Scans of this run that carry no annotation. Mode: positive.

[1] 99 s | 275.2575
mzs: [98.058,103.052,111.060,116.964,120.079,121.082,126.946,132.082,136.073,146.059,149.022,166.144,173.049,184.154,212.150,231.113,237.117,271.194]
intensities: [6,12,7,6,100,8,6,11,6,8,20,6,8,10,10,9,6,8]

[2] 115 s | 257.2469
mzs: [95.083,96.042,97.062,97.099,98.058,103.075,107.048,107.084,113.070,119.048,120.078,135.117,136.074,137.079,147.043,154.074,155.080,233.127]
intensities: [3,4,3,4,26,4,100,4,10,8,3,4,73,3,4,19,20,5]

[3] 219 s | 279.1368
mzs: [103.020,110.071,115.052,120.078,130.085,144.101,190.076,191.085,192.092,193.097,202.077,203.084,204.092,205.101,216.104,219.079,220.088,221.092]
intensities: [12,8,7,11,15,11,8,34,68,10,17,27,13,15,9,9,100,22]

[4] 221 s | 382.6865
mzs: [102.053,110.069,129.100,130.085,147.112,167.082,185.092,195.078,196.061,197.064,213.087,217.133,226.156,244.165,245.165,259.074,315.151,341.681]
intensities: [20,22,22,11,23,32,11,17,23,9,14,28,10,100,9,12,9,9]

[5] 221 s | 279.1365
mzs: [103.018,115.053,120.080,129.100,130.085,144.101,190.078,191.085,192.093,193.096,202.078,203.085,204.092,205.100,220.088,221.090,235.110,262.111]
intensities: [12,9,9,10,13,8,8,48,77,22,19,34,18,11,100,18,9,8]

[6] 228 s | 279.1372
mzs: [103.019,110.069,116.070,120.080,129.101,136.075,190.077,191.085,192.092,193.097,202.077,203.085,204.091,205.101,219.079,220.088,221.091,235.111]
intensities: [9,8,15,9,23,6,7,58,95,12,20,24,13,18,8,100,14,9]

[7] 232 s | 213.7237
mzs: [95.084,98.058,99.062,114.090,126.077,127.082,138.126,153.064,154.073,155.154,167.059,169.076,170.079,183.150,196.087,197.094,211.143,212.116]
intensities: [15,88,9,43,12,9,50,31,100,13,12,14,13,36,16,30,45,24]

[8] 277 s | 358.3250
mzs: [95.084,126.090,245.128,281.768,310.280,318.793,319.294,327.305,327.807,332.292,332.793,340.806,341.307,341.808,349.319,349.820,350.320,358.324]
intensities: [7,11,8,6,9,23,9,15,7,18,6,47,18,5,100,39,11,18]

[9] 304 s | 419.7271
mzs: [133.060,149.022,155.080,183.150,205.096,213.087,217.133,230.113,231.116,245.128,252.134,325.291,337.223,338.226,347.304,365.218,366.220,399.202]
intensities: [6,8,13,10,4,13,15,100,11,12,9,7,27,5,6,26,6,9]

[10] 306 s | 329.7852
mzs: [95.084,97.100,109.099,149.106,165.102,169.097,177.102,178.107,179.118,183.111,205.097,206.100,222.123,245.128,285.279,321.272,321.772,329.786]
intensities: [21,15,11,12,6,12,61,8,18,9,100,16,10,6,8,55,17,7]

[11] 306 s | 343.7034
mzs: [95.084,112.085,120.079,142.096,149.106,169.108,177.102,197.103,205.097,206.100,214.130,229.154,311.182,321.271,329.784,330.283,338.298,338.796]
intensities: [10,8,8,17,8,9,32,8,100,9,31,52,7,20,41,16,55,26]

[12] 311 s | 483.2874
mzs: [183.148,211.144,215.139,216.142,230.114,308.197,316.188,332.298,367.714,376.221,409.243,415.743,417.740,421.280,424.751,474.282,474.781,483.288]
intensities: [9,16,100,14,3,6,8,3,3,4,5,3,6,5,3,8,4,8]

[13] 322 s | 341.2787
mzs: [95.083,109.099,110.070,116.069,120.079,153.099,154.122,171.149,177.102,178.134,183.149,197.129,223.154,224.157,229.153,230.158,251.151,252.152]
intensities: [11,12,100,12,7,7,16,9,9,10,11,10,84,11,72,9,65,7]

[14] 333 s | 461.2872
mzs: [110.070,116.067,120.079,136.075,138.064,169.135,178.134,183.092,183.149,197.127,223.154,229.097,229.155,244.130,251.150,252.155,433.294,461.288]
intensities: [100,7,6,6,7,10,12,7,7,8,55,6,8,6,67,10,9,16]

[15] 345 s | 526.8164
mzs: [116.069,143.117,169.134,213.123,229.155,230.157,244.129,302.147,404.726,441.763,442.264,442.766,461.270,470.275,523.335,524.286,525.289,526.816]
intensities: [9,5,7,8,100,13,7,16,5,27,13,8,6,11,5,8,6,98]

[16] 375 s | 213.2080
mzs: [95.059,95.084,97.100,105.069,106.064,107.084,109.100,120.079,121.100,123.090,123.116,133.075,151.085,152.089,179.082,185.070,196.108,211.144]
intensities: [3,28,5,2,3,3,10,3,5,12,3,4,100,8,9,5,10,3]

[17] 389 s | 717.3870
mzs: [229.155,230.115,244.129,245.113,246.117,310.141,326.205,344.183,381.212,409.208,455.265,473.275,508.275,509.279,583.322,584.328,607.345,608.348]
intensities: [18,13,19,100,14,11,13,14,13,39,11,9,42,18,37,14,35,12]

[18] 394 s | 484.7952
mzs: [120.079,132.100,279.170,296.196,297.186,297.688,298.178,306.313,306.814,342.181,345.712,346.213,376.222,397.244,398.247,419.247,473.275,484.794]
intensities: [14,77,15,8,100,30,18,20,11,15,82,28,9,37,8,11,31,12]

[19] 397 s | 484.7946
mzs: [120.080,132.100,197.128,199.107,279.170,297.187,297.688,298.177,306.314,342.181,345.713,346.214,346.716,397.244,419.245,473.275,474.279,484.792]
intensities: [14,68,8,8,11,100,32,19,26,18,85,28,8,26,15,40,9,13]

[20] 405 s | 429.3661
mzs: [200.110,227.740,236.253,236.756,244.136,281.768,290.774,291.276,299.287,299.789,300.291,307.800,308.302,308.804,402.841,411.354,411.856,429.366]
intensities: [15,7,8,3,13,2,11,4,27,11,2,100,39,8,3,9,5,9]

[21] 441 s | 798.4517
mzs: [120.079,199.123,200.125,217.134,245.128,279.171,298.191,299.194,326.186,327.189,342.182,360.190,376.223,473.275,474.278,475.282,681.394,798.454]
intensities: [4,37,4,5,7,7,100,21,44,9,3,4,11,91,22,4,3,43]

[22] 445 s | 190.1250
mzs: [96.079,97.098,97.967,100.929,101.041,108.949,110.094,118.940,118.965,123.115,127.051,128.937,128.960,135.042,135.117,174.128,188.223,190.126]
intensities: [12,12,16,14,14,13,10,23,15,18,12,35,10,31,13,14,11,100]

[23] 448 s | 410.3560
mzs: [144.137,149.106,177.102,205.097,206.100,223.107,299.306,299.807,321.273,384.325,384.824,392.345,392.837,393.340,401.350,401.851,402.353,410.356]
intensities: [26,4,16,100,14,4,13,6,6,14,5,10,28,14,97,49,12,66]

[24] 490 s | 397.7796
mzs: [95.083,105.032,121.102,123.114,126.125,129.104,140.141,144.136,151.087,179.044,195.121,225.122,272.260,316.773,393.352,395.347,395.849,397.779]
intensities: [53,58,48,95,100,47,73,62,83,49,54,55,55,72,75,85,53,57]

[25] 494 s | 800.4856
mzs: [120.079,124.079,133.085,183.148,191.126,197.127,220.178,229.153,239.140,245.130,300.700,310.209,338.209,357.257,361.261,601.373,632.539,800.478]
intensities: [29,26,56,23,28,32,27,36,32,24,21,19,29,24,25,19,22,100]

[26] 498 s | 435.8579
mzs: [95.085,109.099,123.115,126.090,140.141,144.099,214.126,215.212,223.108,235.739,258.151,290.260,298.770,299.272,307.285,307.787,326.243,418.401]
intensities: [13,18,14,19,14,14,100,21,14,28,21,14,27,14,70,29,16,18]

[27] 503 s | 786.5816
mzs: [114.090,115.094,133.084,142.085,143.088,196.133,227.175,228.177,255.170,256.173,326.243,340.259,341.261,453.343,454.346,566.428,567.431,568.429]
intensities: [37,2,2,100,6,15,21,4,33,3,2,54,12,41,11,49,14,3]

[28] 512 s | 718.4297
mzs: [117.089,124.080,133.085,177.111,183.148,211.144,229.155,230.113,280.147,281.151,324.227,325.230,326.207,393.231,439.290,440.294,441.294,718.431]
intensities: [7,7,20,14,15,46,18,10,80,12,29,7,17,16,100,27,7,13]

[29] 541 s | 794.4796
mzs: [147.075,183.149,211.144,212.148,227.102,242.157,244.129,245.132,310.212,311.215,343.197,440.250,441.253,553.334,554.337,555.340]
intensities: [9,4,16,2,2,4,100,12,13,2,3,9,2,45,11,3]

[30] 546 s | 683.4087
mzs: [101.058,103.073,109.073,124.080,129.089,131.087,133.085,138.096,140.106,153.100,168.103,177.112,182.122,191.127,225.122,268.165,296.160,395.229]
intensities: [18,16,20,25,31,37,100,17,44,21,35,76,16,31,48,21,81,58]

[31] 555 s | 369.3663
mzs: [123.115,126.125,127.110,144.136,158.154,268.262,273.274,281.785,282.285,288.795,290.792,291.294,343.333,351.846,352.348,360.360,360.860,369.365]
intensities: [19,18,16,29,20,40,18,22,15,21,49,17,25,35,19,100,48,100]

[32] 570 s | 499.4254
mzs: [200.109,244.134,258.152,299.304,299.791,306.312,362.341,369.345,369.848,370.853,371.353,371.852,377.860,378.362,378.859,481.415,481.914,499.425]
intensities: [13,9,11,11,7,12,9,9,6,71,37,13,100,49,6,16,10,20]

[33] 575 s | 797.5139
mzs: [109.074,217.135,226.180,242.156,245.131,270.150,342.183,360.191,376.222,383.230,473.275,474.278,475.275,530.297,572.343,701.408,719.874,794.425]
intensities: [9,5,7,6,8,8,9,13,12,8,100,26,6,10,15,6,7,6]

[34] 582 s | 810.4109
mzs: [131.087,133.086,147.100,168.101,177.114,211.143,326.205,396.654,553.331,643.895,665.891,666.391,670.863,788.728,805.428,806.423,807.436,810.418]
intensities: [24,36,33,25,21,25,27,20,27,21,59,47,19,48,100,71,33,31]

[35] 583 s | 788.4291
mzs: [133.085,155.080,191.127,226.161,229.155,230.156,254.157,255.159,256.153,286.175,287.179,337.219,383.227,384.232,530.298,531.302,532.306,631.512]
intensities: [8,6,6,9,16,8,100,40,21,18,9,6,29,15,66,40,12,20]

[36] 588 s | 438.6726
mzs: [97.099,111.118,135.114,147.116,149.095,157.083,205.192,209.205,214.161,225.122,353.320,357.143,361.348,371.332,389.340,407.351,415.204,423.332]
intensities: [4,5,10,5,4,18,4,5,8,5,4,7,4,8,100,17,5,4]

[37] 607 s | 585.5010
mzs: [95.083,109.099,126.126,158.153,264.232,282.242,408.383,409.386,426.393,427.397,428.400,533.505,534.511,551.514,552.518,581.523,582.526,585.500]
intensities: [7,9,3,4,5,4,11,5,100,29,5,7,3,26,10,5,6,39]

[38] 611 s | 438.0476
mzs: [97.007,99.005,101.020,107.083,109.099,141.072,143.088,175.062,180.980,193.984,198.015,211.995,266.008,279.973,297.978,335.943,405.065,438.045]
intensities: [15,16,19,36,50,64,19,21,48,19,14,18,20,15,15,17,25,100]

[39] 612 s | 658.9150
mzs: [140.105,168.101,239.139,240.141,286.177,310.212,311.215,336.192,338.207,339.210,342.238,352.224,354.201,451.290,542.846,650.916,651.417,651.918]
intensities: [28,62,99,15,7,44,7,7,100,14,10,9,10,29,9,18,25,14]

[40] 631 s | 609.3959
mzs: [142.084,227.174,241.154,255.169,256.173,286.175,340.258,354.237,357.212,368.253,369.258,481.337,482.314,482.816,531.846,538.858,539.359,609.396]
intensities: [9,10,23,100,12,10,11,14,8,67,13,14,19,8,11,30,17,22]

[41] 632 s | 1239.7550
mzs: [169.097,215.138,255.170,286.176,368.256,456.277,481.340,555.345,564.373,654.416,663.443,737.455,738.456,964.622,1217.776,1218.777,1219.775,1239.754]
intensities: [6,4,8,4,11,5,7,3,4,10,4,17,9,5,27,19,8,100]

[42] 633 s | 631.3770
mzs: [129.116,130.049,156.098,185.080,227.176,229.164,255.169,437.271,438.047,483.818,579.354,593.566,619.367,620.384,628.365,628.875,629.373,631.380]
intensities: [15,13,14,14,13,12,33,12,16,13,13,13,13,12,20,32,47,100]

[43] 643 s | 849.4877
mzs: [473.274,484.087,492.231,495.252,563.280,594.327,604.312,605.318,662.345,679.906,680.417,680.905,685.877,702.412,736.409,737.420,815.507,849.493]
intensities: [4,4,5,4,4,3,12,4,4,14,4,6,6,5,13,4,4,100]

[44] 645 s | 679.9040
mzs: [168.101,182.116,239.139,253.152,324.228,338.210,352.221,468.074,475.054,489.067,492.786,668.917,669.416,676.898,677.399,677.900,678.398,679.906]
intensities: [3,2,5,2,2,2,5,1,4,2,1,2,3,18,12,6,2,100]

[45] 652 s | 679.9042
mzs: [168.102,182.117,239.139,240.141,253.155,324.227,352.222,353.226,465.307,630.370,668.916,669.421,669.913,676.898,677.398,677.900,678.401,679.905]
intensities: [4,1,6,2,2,3,8,1,2,1,3,3,1,24,17,8,1,100]

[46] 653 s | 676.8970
mzs: [133.084,140.106,168.102,182.118,239.139,240.142,253.155,324.229,349.272,350.273,352.223,465.307,549.852,630.377,668.907,669.419,669.920,676.896]
intensities: [5,8,12,5,20,5,6,10,16,6,25,9,5,7,13,12,8,100]

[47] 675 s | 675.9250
mzs: [140.105,154.122,168.101,168.138,169.103,182.117,196.133,197.136,239.140,240.142,253.155,267.170,324.227,338.244,352.223,366.238,465.304,479.323]
intensities: [32,23,100,19,12,91,35,11,68,14,75,63,28,22,48,75,16,12]

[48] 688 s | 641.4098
mzs: [124.078,133.085,170.154,171.115,171.148,177.111,185.079,185.163,198.152,213.159,286.177,297.214,298.219,410.300,493.302,531.843,542.841,641.406]
intensities: [33,100,25,22,26,56,32,21,30,33,20,70,31,62,24,25,63,21]

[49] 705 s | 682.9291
mzs: [102.066,182.153,210.149,211.151,267.171,281.185,282.189,352.259,380.253,381.256,382.255,493.337,494.340,542.840,543.343,671.940,672.441,682.931]
intensities: [7,22,86,9,7,95,17,39,100,28,6,33,10,6,10,25,33,39]

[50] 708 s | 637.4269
mzs: [102.065,143.079,185.164,212.164,213.163,215.139,283.265,286.173,287.174,297.216,311.231,312.237,418.776,424.316,482.319,531.849,532.347,555.352]
intensities: [20,24,26,39,24,26,22,48,24,19,100,23,22,25,20,52,38,21]

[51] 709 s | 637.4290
mzs: [177.112,185.166,212.166,226.954,286.174,311.233,312.235,357.211,424.316,425.319,456.284,482.319,518.359,531.850,532.353,532.850,537.401,637.429]
intensities: [10,11,31,17,17,100,15,10,47,12,13,19,10,77,44,22,12,23]

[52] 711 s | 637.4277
mzs: [212.165,286.174,311.233,312.235,396.321,410.302,424.317,425.317,456.281,482.318,482.818,531.850,532.352,532.847,537.401,538.856,539.363,637.422]
intensities: [29,23,100,20,11,12,51,14,13,21,16,95,64,21,14,31,11,20]

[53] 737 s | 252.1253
mzs: [96.088,96.933,107.084,116.048,119.958,122.086,133.970,137.963,145.966,147.116,157.064,165.070,178.089,190.884,200.872,210.880,217.076,222.116]
intensities: [61,61,100,52,65,68,97,61,61,56,54,56,56,61,61,72,69,85]

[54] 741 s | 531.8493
mzs: [104.995,107.965,133.085,143.079,183.111,184.887,185.080,199.144,227.110,259.945,286.174,311.192,395.313,409.285,425.861,445.842,468.820,511.758]
intensities: [59,49,100,82,60,58,56,55,59,59,78,63,53,53,53,55,98,65]

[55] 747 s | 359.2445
mzs: [95.085,109.099,155.069,158.962,183.066,215.147,232.171,239.129,239.238,240.127,241.021,241.125,243.018,311.169,315.163,331.175,355.277,356.287]
intensities: [62,56,30,33,29,39,28,32,31,35,100,23,40,34,25,24,90,34]

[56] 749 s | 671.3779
mzs: [98.069,112.086,119.084,133.063,133.086,141.112,142.115,263.127,397.203,459.281,531.274,532.279,601.325]
intensities: [4,24,17,5,3,100,6,5,3,3,15,6,3]

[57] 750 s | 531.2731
mzs: [119.084,120.088,133.064,135.080,141.113,263.128]
intensities: [100,10,13,3,4,7]

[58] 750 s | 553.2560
mzs: [107.084,111.043,119.084,120.088,133.063,133.084,135.081,173.094,263.128,264.130,419.182,420.184,532.282,553.255]
intensities: [2,1,49,13,4,1,2,1,4,3,5,1,2,100]

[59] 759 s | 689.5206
mzs: [239.237,240.129,313.273,331.283,353.265,354.268,355.271,356.273,358.245,359.244,359.745,360.242,360.742,361.243,479.250,524.382,524.884,525.382]
intensities: [26,10,35,12,78,95,74,10,13,100,52,50,16,10,10,39,21,19]

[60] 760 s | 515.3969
mzs: [109.099,133.085,185.077,231.144,301.217,307.263,313.277,350.253,350.760,351.261,353.269,353.294,387.204,388.934,389.198,398.205,405.216,504.734]
intensities: [18,21,100,36,19,23,17,100,48,19,24,16,28,18,16,17,26,17]

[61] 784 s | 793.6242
mzs: [136.072,150.088,164.102,178.118,206.151,220.166,221.174,222.179,248.161,249.169,250.177,251.180,266.172,294.168,362.303,405.334,408.306,409.310]
intensities: [4,4,7,6,12,13,100,17,4,4,90,9,23,4,11,3,13,3]

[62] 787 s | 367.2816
mzs: [109.025,121.099,123.115,129.982,132.100,133.086,139.073,141.114,151.094,184.889,225.060,247.156,266.995,275.772,281.051,282.102,298.277,367.284]
intensities: [42,35,42,37,86,91,33,33,40,50,40,36,43,35,38,65,32,100]

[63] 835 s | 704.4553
mzs: [119.084,120.087,121.090,129.053,133.063,135.079,226.951,263.128,563.503,683.477,704.457]
intensities: [41,16,2,2,2,2,1,1,2,3,100]

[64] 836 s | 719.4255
mzs: [101.058,119.082,129.986,158.964,184.888,226.953,239.237,295.232,339.286,345.905,355.075,389.338,497.279,498.279,577.519,578.523,579.531,719.428]
intensities: [1,1,1,1,1,2,1,1,1,1,1,1,1,1,7,3,1,100]

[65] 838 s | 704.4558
mzs: [111.042,119.084,120.087,121.092,129.053,133.064,133.085,135.079,136.082,563.501,682.476,683.479,704.457]
intensities: [1,40,15,2,2,1,2,2,2,1,2,4,100]

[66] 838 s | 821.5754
mzs: [98.070,112.085,119.084,120.087,129.053,133.064,141.112,142.115,146.095,413.326,547.398,588.426,679.456,681.470,682.475,722.498,723.501]
intensities: [4,33,55,5,2,3,100,5,4,2,2,3,5,14,7,13,7]

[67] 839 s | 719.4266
mzs: [117.088,133.073,141.113,184.890,185.160,226.954,240.240,265.252,311.294,323.675,381.299,430.913,497.277,577.517,578.527,579.530,717.442,719.428]
intensities: [1,1,1,1,1,2,1,1,1,3,1,1,1,8,3,1,1,100]

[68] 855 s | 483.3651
mzs: [107.966,112.084,129.987,133.087,135.005,141.111,142.116,158.012,158.967,198.044,226.073,283.174,441.300,480.309,480.550,481.346,481.552,483.365]
intensities: [11,13,11,28,11,10,14,16,12,11,13,35,19,12,58,11,27,100]

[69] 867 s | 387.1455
mzs: [99.080,130.993,145.010,149.024,162.906,184.889,185.077,185.893,198.143,236.123,247.027,252.875,261.041,283.121,341.210,384.252,385.256,385.290]
intensities: [7,8,7,25,12,56,7,7,8,9,14,18,19,10,7,8,12,100]

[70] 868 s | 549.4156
mzs: [133.084,144.076,155.097,166.090,177.112,188.104,199.125,210.118,221.138,232.129,417.239,417.739,540.903,541.405,543.380,543.883,544.382,549.417]
intensities: [100,42,16,63,80,40,17,20,37,27,43,16,57,45,58,26,21,30]

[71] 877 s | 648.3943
mzs: [119.084,120.087,121.091,129.052,133.083,135.000,158.964,180.989,198.999,226.952,242.924,243.940,252.876,265.961,430.917,459.281,627.420,648.395]
intensities: [42,12,3,4,7,3,9,6,4,10,3,4,4,4,3,6,7,100]

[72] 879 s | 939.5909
mzs: [158.964,216.924,226.951,242.929,243.940,265.963,294.942,362.929,401.162,415.174,430.913,437.190,469.928,471.236,527.295,735.473,937.580,939.590]
intensities: [31,14,100,10,14,15,13,28,15,12,27,8,14,10,10,10,10,41]

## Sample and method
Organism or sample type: Xenorhabdus
Acquired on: impact
Preparation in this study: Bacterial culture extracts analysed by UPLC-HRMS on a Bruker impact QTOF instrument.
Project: Xenorhabdus Photorhabdus GoetheUni
